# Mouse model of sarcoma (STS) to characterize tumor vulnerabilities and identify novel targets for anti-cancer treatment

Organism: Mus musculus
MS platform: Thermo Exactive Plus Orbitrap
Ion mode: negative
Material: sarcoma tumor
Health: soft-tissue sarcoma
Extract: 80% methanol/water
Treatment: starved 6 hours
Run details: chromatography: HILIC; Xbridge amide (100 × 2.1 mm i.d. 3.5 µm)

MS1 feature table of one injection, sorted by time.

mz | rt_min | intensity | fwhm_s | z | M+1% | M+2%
214.936 | 9.18 | 7.8e4 | 7 | - | - | -
532.790 | 9.18 | 6.4e4 | 7 | - | - | -
288.869 | 9.18 | 6.3e4 | 7 | - | - | -
390.805 | 9.18 | 6.0e4 | 5 | - | - | -
488.782 | 9.18 | 5.1e4 | 5 | - | - | -
452.947 | 9.18 | 5.0e4 | 7 | - | - | -
336.854 | 9.18 | 4.5e4 | 6 | - | - | -
216.994 | 9.18 | 4.3e4 | 14 | - | - | -
133.014 | 9.18 | 4.0e4 | 12 | - | - | -
396.858 | 9.18 | 3.4e4 | 7 | - | - | -
220.996 | 9.18 | 3.1e4 | 8 | - | - | -
258.945 | 9.18 | 2.9e4 | 6 | - | - | -
357.000 | 9.18 | 2.5e4 | 12 | - | - | -
144.954 | 9.18 | 2.4e4 | 5 | - | - | -
265.075 | 9.18 | 2.4e4 | 6 | - | - | -
316.864 | 9.18 | 2.2e4 | 6 | - | - | -
454.943 | 9.18 | 2.1e4 | 10 | - | - | -
269.116 | 9.18 | 1.9e4 | 6 | - | - | -
270.121 | 9.18 | 1.9e4 | 5 | - | - | -
334.839 | 9.20 | 3.6e5 | 7 | - | - | -
134.047 | 9.20 | 2.2e5 | 12 | - | - | -
238.859 | 9.20 | 1.3e5 | 6 | - | - | -
230.913 | 9.20 | 1.3e5 | 7 | - | - | -
116.960 | 9.20 | 1.2e5 | 8 | - | - | -
292.828 | 9.20 | 8.7e4 | 5 | - | - | -
272.970 | 9.20 | 4.9e4 | 10 | - | - | -
271.105 | 9.20 | 4.5e4 | 6 | - | - | -
194.955 | 9.20 | 4.2e4 | 6 | - | - | -
224.166 | 9.20 | 4.0e4 | 14 | - | - | -
256.938 | 9.20 | 3.9e4 | 6 | - | - | -
354.915 | 9.20 | 3.5e4 | 8 | - | - | -
330.888 | 9.20 | 3.3e4 | 7 | - | - | -
630.826 | 9.20 | 3.1e4 | 5 | - | - | -
228.099 | 9.20 | 3.0e4 | 6 | - | - | -
198.924 | 9.20 | 3.0e4 | 6 | - | - | -
103.040 | 9.20 | 2.6e4 | 6 | - | - | -
258.171 | 9.20 | 2.3e4 | 5 | - | - | -
334.896 | 9.22 | 3.6e5 | 5 | - | - | -
474.883 | 9.22 | 3.6e5 | 5 | - | - | -
174.992 | 9.22 | 3.5e5 | 10 | - | - | -
490.915 | 9.22 | 2.9e5 | 5 | 1 | 13 | -
220.887 | 9.22 | 2.6e5 | 5 | - | - | -
572.861 | 9.22 | 2.1e5 | 22 | - | - | -
159.015 | 9.22 | 2.0e5 | 10 | 1 | 13 | -
432.873 | 9.22 | 1.8e5 | 4 | - | - | -
394.936 | 9.22 | 1.4e5 | 5 | - | - | -
416.842 | 9.22 | 1.3e5 | 4 | - | - | -
530.849 | 9.22 | 9.9e4 | 5 | - | - | -
476.881 | 9.22 | 9.6e4 | 5 | - | - | -
216.135 | 9.22 | 9.0e4 | 6 | - | - | -
574.858 | 9.22 | 6.8e4 | 10 | - | - | -
532.847 | 9.22 | 6.7e4 | 4 | - | - | -
514.818 | 9.22 | 6.5e4 | 4 | - | - | -
434.871 | 9.22 | 6.4e4 | 4 | - | - | -
242.080 | 9.22 | 5.3e4 | 18 | - | - | -
150.947 | 9.22 | 5.0e4 | 6 | - | - | -
612.798 | 9.22 | 5.0e4 | 5 | - | - | -
168.043 | 9.22 | 5.0e4 | 10 | - | - | -
145.062 | 9.22 | 3.2e4 | 12 | - | - | -
172.958 | 9.22 | 3.1e4 | 5 | - | - | -
168.078 | 9.22 | 1.9e4 | 6 | - | - | -
540.912 | 9.24 | 3.1e5 | 5 | - | - | -
280.927 | 9.24 | 2.2e5 | 5 | - | - | -
314.906 | 9.24 | 2.0e5 | 4 | - | - | -
180.952 | 9.24 | 1.0e5 | 5 | - | - | -
296.959 | 9.24 | 9.2e4 | 4 | - | - | -
142.996 | 9.24 | 8.1e4 | 7 | - | - | -
202.987 | 9.24 | 2.1e4 | 7 | - | - | -
298.932 | 9.26 | 2.6e5 | 6 | - | - | -
400.925 | 9.26 | 2.4e5 | 6 | - | - | -
564.932 | 9.26 | 2.2e5 | 5 | - | - | -
482.928 | 9.26 | 2.0e5 | 4 | - | - | -
622.918 | 9.26 | 1.9e5 | 5 | - | - | -
368.920 | 9.26 | 1.5e5 | 4 | - | - | -
306.982 | 9.26 | 1.3e5 | 4 | - | - | -
662.909 | 9.26 | 1.2e5 | 4 | - | - | -
420.972 | 9.26 | 1.2e5 | 5 | - | - | -
556.945 | 9.26 | 1.1e5 | 15 | - | - | -
744.914 | 9.26 | 9.4e4 | 5 | - | - | -
346.974 | 9.26 | 7.5e4 | 4 | - | - | -
280.985 | 9.26 | 7.4e4 | 6 | - | - | -
572.919 | 9.26 | 6.7e4 | 7 | - | - | -
720.896 | 9.26 | 6.3e4 | 6 | - | - | -
356.965 | 9.26 | 5.3e4 | 5 | - | - | -
688.948 | 9.28 | 3.6e5 | 6 | - | - | -
770.953 | 9.28 | 3.1e5 | 6 | - | - | -
540.969 | 9.28 | 2.5e5 | 6 | - | - | -
614.933 | 9.28 | 2.3e5 | 14 | - | - | -
646.936 | 9.28 | 2.3e5 | 6 | - | - | -
388.985 | 9.28 | 2.3e5 | 9 | - | - | -
380.935 | 9.28 | 1.7e5 | 5 | - | - | -
712.910 | 9.28 | 1.6e5 | 5 | - | - | -
728.940 | 9.28 | 1.5e5 | 5 | 1 | 61 | -
462.938 | 9.28 | 1.4e5 | 6 | - | - | -
552.990 | 9.28 | 1.4e5 | 9 | - | - | -
704.922 | 9.28 | 1.4e5 | 10 | - | - | -
470.987 | 9.28 | 1.3e5 | 9 | - | - | -
630.906 | 9.28 | 1.1e5 | 6 | - | - | -
794.914 | 9.28 | 1.0e5 | 5 | - | - | -
876.917 | 9.28 | 1.0e5 | 5 | - | - | -
